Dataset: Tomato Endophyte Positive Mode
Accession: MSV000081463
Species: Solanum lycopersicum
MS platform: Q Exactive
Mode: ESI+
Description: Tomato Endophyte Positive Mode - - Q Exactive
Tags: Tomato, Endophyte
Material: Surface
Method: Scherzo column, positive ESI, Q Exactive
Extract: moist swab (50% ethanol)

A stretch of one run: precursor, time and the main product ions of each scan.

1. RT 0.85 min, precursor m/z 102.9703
strong (>30%): 84.9598
medium (5-30%): 102.9703
weak (<5%): 71.9522

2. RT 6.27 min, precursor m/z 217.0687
strong (>30%): 217.0690
weak (<5%): 199.1152 198.1124 194.9419 193.9474 189.0082 161.0126 146.9966 105.0702 91.0546 87.0442 84.9598 83.0495

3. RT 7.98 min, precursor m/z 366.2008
strong (>30%): 366.2005 322.1741
medium (5-30%): 265.1527

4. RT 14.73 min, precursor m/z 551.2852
strong (>30%): 551.2839
medium (5-30%): 539.5995 148.1328 103.0341

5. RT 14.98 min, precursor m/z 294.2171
strong (>30%): 294.2175 249.1597
medium (5-30%): 221.1653 125.0712 97.0646

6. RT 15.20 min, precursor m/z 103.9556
strong (>30%): 87.0442
medium (5-30%): 98.1126 80.9125

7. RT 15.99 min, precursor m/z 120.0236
strong (>30%): 120.0237 97.0077
medium (5-30%): 102.0914 78.9973
weak (<5%): 102.0131 96.9412 78.9307
